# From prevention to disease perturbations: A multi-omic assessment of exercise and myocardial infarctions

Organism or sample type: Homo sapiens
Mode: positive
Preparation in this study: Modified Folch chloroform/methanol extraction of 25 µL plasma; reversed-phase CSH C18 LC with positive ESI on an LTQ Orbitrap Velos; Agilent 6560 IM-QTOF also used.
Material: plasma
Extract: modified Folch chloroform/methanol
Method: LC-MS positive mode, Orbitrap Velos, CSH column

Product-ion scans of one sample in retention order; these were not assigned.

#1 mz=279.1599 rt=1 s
149.0233;100|229.9232;9|239.9205;8|180.8943;4|260.8498;3|180.9043;3|220.8876;3|234.9969;2

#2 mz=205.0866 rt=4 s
164.9204;100|205.0862;60|178.9610;8|135.1178;5|201.9255;5

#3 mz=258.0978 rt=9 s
239.1448;100|216.1339;89|240.1583;32|212.1964;28|190.2212;26|197.0419;24|230.2000;22|196.1417;21|160.1920;20|189.1469;17|241.2715;14|200.2146;14|126.0882;13|168.1774;10|141.0542;9|83.0213;9|202.2044;8|181.1623;8|236.8772;7

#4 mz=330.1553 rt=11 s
210.9620;100|313.1131;93|186.1761;74|244.9431;65|207.1471;51|312.1936;50|258.1321;36|270.0035;31|294.2645;27|254.0426;19|271.9959;18|187.0548;15|295.3565;15|128.8834;14|164.9544;12|270.9946;12|245.9258;12|145.0502;11|200.1841;11|288.7393;10|253.0325;9|267.0005;9|302.9325;8|287.9560;8|281.9964;8|314.0756;7|222.0240;7|293.3073;7

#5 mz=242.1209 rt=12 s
224.2363;100|182.1552;69|156.9588;33|225.1009;32|205.2472;23|195.9342;19|121.0083;11|183.1058;11|177.2141;7|206.2378;6|126.0753;5|155.0414;4|183.9446;4

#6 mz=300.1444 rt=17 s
282.9930;100|282.1880;68|242.1298;23|272.1660;22|247.2667;18|238.9461;16|240.0196;12|145.1509;11|264.2828;11|285.1702;11|243.1145;10|297.0332;10|196.1794;10|168.0191;9|135.1673;9|223.0187;9|203.0989;8|157.1118;8|202.0220;8|267.2034;8|144.1884;8|214.9138;7|241.1078;7|238.0884;6|264.9307;6|258.0844;6|168.8857;5|226.1680;5

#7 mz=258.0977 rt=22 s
241.1926;100|226.1273;85|239.1237;80|139.1501;43|212.2661;38|216.7758;35|230.0529;34|211.1919;34|243.0119;26|186.1484;26|223.1420;23|213.9908;22|145.1722;22|235.0074;20|184.1814;17|199.9726;16|128.0935;16|216.0768;13|83.1138;11|198.8145;9

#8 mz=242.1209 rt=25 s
224.1786;100|182.0730;69|156.9256;49|144.1223;27|130.1586;26|200.1543;24|210.2072;24|185.1255;23|152.1822;18|214.9800;18|143.0878;17|207.1405;15|170.0188;15|156.0952;13|155.1875;12|184.1288;11

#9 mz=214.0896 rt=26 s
196.1353;100|196.9442;43|157.9971;33|178.2001;17|139.0964;13|173.0246;13|172.1710;11|153.8936;8|170.1776;7|186.0757;7|155.1277;6|142.1711;6|141.0848;6|88.0870;6

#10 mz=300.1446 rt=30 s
283.2082;100|281.8968;63|240.9173;23|242.0003;19|257.3215;17|258.1418;16|213.1874;14|244.1326;13|168.1189;11|242.8406;9|253.2202;9|204.9903;8|216.0777;8|136.0492;6|264.2268;5|258.8613;5|273.2417;5|270.9955;5|171.0344;3|211.1306;3|256.0028;3

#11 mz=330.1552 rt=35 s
330.1540;100|211.0329;24|186.1115;20|244.9761;14|312.3452;10|313.1664;7|271.0167;6|215.1629;5|164.9301;4|247.9749;4|286.0667;4|294.0347;4|207.1885;4|272.2402;3|111.0552;3|294.9556;3|145.1157;2|255.2304;2|284.2286;2|249.0012;2|270.0813;2|254.0890;2|274.0941;2|277.3124;2|285.1073;2|195.0220;2|163.1899;2|75.0015;1

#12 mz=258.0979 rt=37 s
241.2556;100|240.2128;67|216.1401;30|173.0291;30|159.1830;25|215.2273;19|200.8056;15|150.1674;14|172.1514;14|86.0836;14|104.0885;13|129.1191;7|223.2429;7

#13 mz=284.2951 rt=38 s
267.1130;100|266.2022;74|247.9986;28|249.1303;28|224.9051;27|226.9907;19|242.1896;9|223.9810;9|164.8537;7|151.1884;7|116.0267;6|239.2294;6|268.0286;5|179.9010;5|199.9943;4|112.0289;4|163.8324;4|240.2838;4|144.0630;4|249.8389;4|81.0888;4|274.0205;4|171.0923;4|202.9961;3|196.0217;3|241.0256;3|90.1058;3|257.0287;3

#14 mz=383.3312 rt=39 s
365.3547;100|364.7443;33|284.9127;30|322.9940;17|298.9596;16|327.1886;13|163.1283;13|324.3725;12|257.3101;11|366.3181;11|247.3105;10|253.1967;9|339.0613;9|346.8629;8|325.1338;8|297.9803;8|106.9741;7|301.1334;7|339.9846;6|157.1553;6|245.2289;6|309.0021;6|261.8524;6|355.3184;5|340.9579;5|211.1813;5|191.2313;5|207.0939;4

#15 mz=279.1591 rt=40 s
149.0233;100|229.9234;8|220.8870;6|239.9208;5|180.8931;3|260.8452;2|158.9044;2

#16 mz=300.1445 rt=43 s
282.1065;100|283.2388;60|239.8337;15|243.0832;11|241.2444;9|160.1408;9|211.1296;8|247.2833;8|273.2673;6|156.9712;5|263.7682;5|215.0412;5|159.1130;4|216.0755;4|95.0999;4|183.2332;4|255.2964;4|168.2106;4|227.8427;3|195.1828;3|208.1317;3

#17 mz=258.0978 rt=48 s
241.2608;100|216.9534;50|240.1874;41|199.2335;37|198.0119;35|122.1393;20|226.1231;19|215.9172;18|195.1811;18|173.2110;16|214.7776;13|163.1989;10|159.1596;8|200.9238;7|200.1022;7|182.1329;6

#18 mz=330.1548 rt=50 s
244.9363;100|313.0974;99|210.9341;88|186.0445;67|295.1751;55|258.1652;47|312.2188;35|284.9146;34|311.3340;27|302.7245;24|128.9141;22|207.0980;22|251.9934;21|294.0426;21|164.9298;19|286.1054;19|254.2633;19|145.0840;18|248.1132;17|134.0648;16|253.1330;14|121.0737;11|255.0028;11|251.1533;11|269.3085;10|287.0080;10|267.0954;8|256.1734;8

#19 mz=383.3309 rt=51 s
383.3266;100|365.3399;39|284.8201;10|325.0123;6|247.2209;5|322.9121;5|157.0357;5|323.9560;5|298.8127;5|325.6544;4|175.1061;4|295.2203;4|233.1628;3|271.2232;3|339.0602;3|211.0926;3|347.3681;2|253.1586;2|293.0287;2|301.1843;2|305.2140;2|361.7151;2|93.0487;2|165.1637;2|226.9807;2|336.8965;2|189.1800;2|197.1236;2

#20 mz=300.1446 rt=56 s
281.9640;100|282.9669;74|255.1631;36|241.1587;27|215.2034;24|272.1389;24|242.1707;24|128.9973;16|256.9730;16|264.9708;15|269.8792;15|97.0187;15|164.8388;13|225.1765;12|170.9605;11|156.9845;10|106.0837;9|239.9961;8|254.2096;7|223.1902;6|168.0407;6|232.2509;6|236.0775;4

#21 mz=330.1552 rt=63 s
186.0950;100|211.0381;91|244.9661;72|270.0131;42|313.2273;35|312.2801;32|248.0523;24|285.1066;24|251.9898;21|230.2064;21|129.0532;19|287.9192;16|294.2105;15|311.2891;15|287.2038;14|272.3334;13|284.3075;13|225.2587;12|285.9780;12|246.1019;10|254.1977;10|292.0941;10|165.0550;10|256.1084;9|249.1627;9|147.0318;8|145.1190;8|97.9328;7

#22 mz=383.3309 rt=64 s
365.1067;100|284.8984;50|322.8960;29|247.2614;22|366.1133;17|298.8857;16|327.0368;13|283.1751;13|325.1162;12|213.1338;12|271.2999;10|301.2099;9|149.1486;8|347.1164;8|324.0295;7|303.3540;7|253.1262;7|298.0200;6|367.0356;6|320.9887;6|337.3659;6|348.0967;6|181.1447;6|175.0388;6|257.2112;5|357.0680;5|338.9947;5|161.1320;5

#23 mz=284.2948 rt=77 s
267.1337;100|266.1025;66|249.2357;25|165.0373;16|192.1527;8|227.0265;8|167.1674;7|135.1167;7|199.0659;6|202.9860;6|260.9695;6|200.0661;5|124.0395;5|247.2590;5|185.2166;4|223.0115;4|136.1522;4|267.8905;4|242.9932;3|109.1224;3|254.1065;3|210.1342;3|240.1420;3|226.1832;3|225.1974;3|220.8623;2|178.1276;2|157.0446;2

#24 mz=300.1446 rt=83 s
282.1604;100|283.1891;73|241.1309;20|265.2329;16|215.0427;14|258.1178;9|218.8582;9|254.1811;9|217.1791;8|263.9887;7|241.9874;7|242.7834;6|138.0700;6|167.9185;6|215.8737;5|199.2554;5|182.1289;4|238.8280;4|221.9592;4|164.0813;3

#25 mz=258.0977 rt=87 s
241.1970;100|240.1565;77|197.9956;56|214.7866;21|128.9420;19|101.0852;17|173.2224;15|176.9438;14|188.8765;13|239.1301;13|159.9915;10|201.0742;10|238.0479;9|80.9181;9|230.7823;9|214.0794;8|168.1756;8|142.0421;7|197.0899;6|215.9525;6|90.0626;6|161.1514;5

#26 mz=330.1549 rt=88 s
211.0357;100|244.9373;52|312.6741;46|186.0905;41|311.7049;38|313.3911;35|270.0613;31|248.1844;25|253.1157;25|287.0562;24|271.1787;24|294.1371;21|272.1047;19|145.1552;18|301.9479;15|267.0081;14|243.2299;13|295.1267;13|286.0548;11|256.2125;11|258.1003;11|260.0630;10|251.2261;10|131.0908;9|198.2245;9|232.2815;8|254.0527;8|247.0117;8

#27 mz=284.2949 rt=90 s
284.2979;100|267.0806;57|266.1799;55|248.1344;14|225.2845;7|150.0675;4|114.1245;4|102.0540;4|224.2020;4|254.1667;4|227.1151;3|110.0239;3|116.1162;3|239.1376;3|214.2641;2|184.1101;2|267.8203;2|268.9085;2|95.1079;2|109.0802;2|144.9232;2|251.1719;2|151.1135;2|124.1131;2|170.2098;2|242.1740;2|226.0641;1|148.1894;1

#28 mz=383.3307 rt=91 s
365.2042;100|322.9176;30|325.0162;26|284.9538;21|253.2150;13|366.3235;11|347.0990;10|163.1528;9|298.9214;9|241.1166;6|271.2295;6|157.0779;6|309.2823;6|300.8391;6|287.1154;5|351.2184;5|135.1782;5|295.2565;4|326.0442;4|213.2296;4|187.0863;4|286.0439;4|281.2972;4|109.1489;4|243.2779;3|233.2046;3|298.1053;3|159.0658;3

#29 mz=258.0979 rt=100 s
241.1340;100|240.1098;90|212.0603;79|223.1143;38|212.9876;37|217.0573;32|129.1725;27|239.1216;24|216.2232;20|168.0712;19|176.0627;17|114.0684;17|228.2530;15|230.2083;15|199.9970;14|175.0858;9|121.0690;9|136.1824;8

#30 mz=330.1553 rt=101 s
186.1857;100|211.0257;91|313.1807;87|244.9833;72|312.1651;69|311.3427;38|165.0655;35|300.8526;34|295.3191;34|270.2229;31|271.0504;29|272.9409;26|272.0754;26|262.2164;25|286.8543;25|255.2784;24|254.0128;22|252.0016;22|288.9280;20|258.2321;18|207.1056;16|267.1643;15|128.8991;14|243.2553;14|146.0823;12|249.1538;12|288.1910;11|303.8017;11

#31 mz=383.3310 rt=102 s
365.1931;100|366.0456;31|284.9002;31|323.0594;26|175.1275;16|324.7065;12|341.1866;12|298.0010;12|301.0344;11|339.1421;9|253.1850;9|271.0877;9|346.9682;9|298.8997;8|239.1874;8|211.0334;8|348.0049;7|267.1238;7|327.1828;7|323.8769;7|293.1257;6|263.0302;6|159.1858;5|281.2487;5|257.2588;5|163.1280;5|145.1537;5|357.1583;5

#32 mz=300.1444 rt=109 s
282.3210;100|283.0977;66|241.9618;18|283.8539;16|241.0225;16|252.2142;12|200.0785;12|100.0335;9|114.0990;8|258.7867;8|284.7762;7|256.0317;7|227.1122;6|258.0346;6|238.2347;5|256.7794;5|168.1769;5|225.2093;4|81.9692;3|165.2136;3|242.9743;3

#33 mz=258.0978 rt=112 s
240.1564;100|241.2166;67|162.0333;29|239.1680;20|170.0791;18|198.1456;15|212.1300;14|124.9682;14|153.1223;12|199.0423;11|220.0269;9|212.8044;8|188.0196;7|172.9471;6|178.0782;6|197.1076;5

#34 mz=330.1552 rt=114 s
312.1553;100|211.0060;70|270.0525;62|312.9781;54|245.0107;34|285.7553;31|294.1518;30|186.2132;29|272.1420;23|271.1573;22|311.1231;21|258.2623;19|213.0416;18|250.9391;15|238.2883;12|289.0258;12|255.0406;11|121.0746;11|185.0724;10|182.1184;10|302.2567;9|252.8684;8|220.1990;7|248.0949;6|169.2048;6|252.1674;6|207.0946;6|284.3189;5

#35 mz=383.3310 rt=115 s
365.2904;100|284.9601;44|323.0811;28|325.0391;22|247.2552;22|366.1465;21|347.1453;11|298.8951;9|323.8982;9|292.8434;8|163.1645;8|253.3065;8|219.2419;7|340.7886;7|305.2012;6|300.9573;6|213.0044;6|338.9293;5|294.8657;5|225.1721;4|123.0609;4|297.2920;4|175.1413;4|207.1017;4|355.3896;4|221.2329;4|211.0830;4|209.1783;4

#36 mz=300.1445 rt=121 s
283.0411;100|282.0664;100|242.1172;31|240.9052;22|258.0504;18|255.1076;13|212.1087;12|106.0382;12|200.1225;12|236.9648;11|164.8397;11|256.2863;10|155.1215;9|204.1230;9|156.9533;9|239.9998;9|227.2534;8|239.1906;8|182.1306;7|263.2790;7|206.2064;7|257.0916;6|214.9478;6|220.0635;6|259.9336;5|133.0206;5

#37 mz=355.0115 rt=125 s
308.9754;100|337.0171;63|294.9568;61|293.0039;37|311.0565;19|247.0429;13|336.3639;7|239.1081;5|310.0177;4|265.0435;3|256.9330;3|296.0862;2|338.0462;2

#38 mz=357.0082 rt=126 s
310.9851;100|296.9653;63|338.9842;57|294.9950;39|313.1181;20|310.0039;17|247.0755;15|338.0951;10|312.0633;10|294.0508;7|248.1450;6|296.0416;6|267.1049;6|265.2697;5|283.2310;4|298.1839;4|299.1989;4|241.0555;3|321.1218;3|309.0116;3|315.0830;3|253.0943;2|340.0268;2

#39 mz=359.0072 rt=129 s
313.0085;100|341.0116;81|298.9145;61|296.9990;43|312.0006;37|340.0163;26|315.0007;22|247.0640;15|296.0070;14|297.9909;14|314.1593;9|243.0526;8|239.1584;7|342.1350;6|339.0096;5|316.9862;5|261.1054;5|283.0798;5|301.1112;4|254.1539;4|299.7826;3|255.0066;3|143.1292;3|248.2659;3|241.9483;3|229.1898;3|198.1425;3|117.1426;2

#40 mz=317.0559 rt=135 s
299.1048;100|271.0968;83|298.1143;39|289.1518;29|300.1763;15|256.1140;11|288.2708;10|301.1442;10|285.1097;8|187.0347;8|257.1371;6|302.1082;4|203.2600;4|183.2244;4|217.1175;4|214.2209;3|242.1369;3|188.1676;3|190.1873;3|243.2860;3|216.1833;3|144.1546;3|189.1577;2|267.1026;2|128.0551;2|308.2319;2|255.3006;2|215.0587;2

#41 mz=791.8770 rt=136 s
773.8575;100|572.8950;20|700.7852;15|686.7785;11|558.8737;8|718.8683;5|774.4620;4|478.0419;3

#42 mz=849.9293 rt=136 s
791.8607;100|831.4329;24|791.0150;20|814.0984;19|747.5595;11|817.8989;11|649.6489;10|588.3528;4

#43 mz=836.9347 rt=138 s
572.9012;100|558.8856;95|527.8663;46|531.8987;43|444.9890;35|541.8830;31|413.9704;29|372.9677;25|545.9147;20|645.9536;19|773.8655;18|386.9838;14|456.8540;14|485.8328;14|686.7982;9|595.7349;8|413.8125;7|540.8754;6|700.8137;5|404.9950;5|299.9146;4|430.9734;4|357.9207;4|425.8117;4|399.9545;4|554.8908;4|419.0114;3|512.8804;3

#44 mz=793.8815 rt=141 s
560.8900;100|574.9058;46|529.8711;44|559.8879;44|533.9023;34|374.9729;34|528.8702;25|487.8376;23|373.9703;22|527.8657;22|372.9680;21|558.8864;20|446.9949;17|485.8322;16|486.8381;16|532.9022;16|543.8879;15|531.8964;14|573.9045;13|415.9765;13|547.9221;11|542.8795;11|388.9901;9|572.9042;8|647.9592;7|406.9983;7|541.8849;7|299.9161;7

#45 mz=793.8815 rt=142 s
775.9240;100|774.9766;39|574.9205;14|573.9558;12|702.8497;11|701.8456;8|688.8743;7|559.8966;7|687.8383;6|773.9382;6|560.8718;6|719.8709;5|572.9037;5|700.8452;4|720.9896;4|558.9010;3|686.8664;3|480.0279;3

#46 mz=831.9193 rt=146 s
540.8752;100|513.8874;30|487.0234;27|509.8559;21|645.9529;19|386.9838;13|773.8657;11|668.7892;9|385.9770;7|398.9847;6|627.9417;6|315.1213;5|572.9000;4|360.1170;4|755.8550;4|558.8700;3|469.0034;3|448.2692;2|668.2142;2|119.9234;2|142.8717;2|652.0306;2|110.9073;2

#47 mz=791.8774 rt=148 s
773.7997;100|572.8204;16|700.7679;13|686.7263;10|558.8260;9|718.7681;5|478.0857;3

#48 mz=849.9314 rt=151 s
791.8443;100|814.4678;38|788.6055;37|700.0690;35|550.7808;30|609.8693;30|812.1451;28|818.7334;24|792.9661;22|701.2209;20|641.4838;19|811.4675;19|789.8092;18|767.9293;17|594.3453;17|833.0280;16|517.5279;15|397.3574;15|479.3258;13|776.6625;13|806.1837;13|832.0880;12|552.7383;12|678.6417;11|764.2927;11|603.6053;10|704.5300;9|575.6356;9

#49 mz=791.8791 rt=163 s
773.8889;100|572.8680;19|686.7647;12|700.8307;11|558.8732;7|718.8306;5|478.1091;3|664.0698;2

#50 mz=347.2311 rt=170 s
329.1570;100|303.1865;29|265.0398;29|315.2184;21|311.2822;21|330.2569;16|286.8550;12|227.0227;10|263.0272;8|305.2062;7|235.0810;7|275.1655;7|261.3138;6|262.1178;6|271.1244;5|289.0161;5|304.0339;5|293.1071;4|313.2415;4|204.2582;4|175.1022;4|142.9671;4|229.1691;4|266.1470;3|253.0824;3

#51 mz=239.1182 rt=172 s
221.1004;100|133.1586;62|222.2132;37|195.1691;37|177.2049;28|194.1991;25|193.2116;23|157.1140;21|111.0870;18|179.1730;16|207.1320;15|183.1455;13|181.0173;13|203.1042;12|180.2087;11|141.0070;11|125.1414;11|211.2302;10|163.1811;9|196.0441;9|105.0461;7|151.0969;7|143.0166;5|185.1288;5|81.0456;5|175.2269;5|204.1132;4|164.9111;4
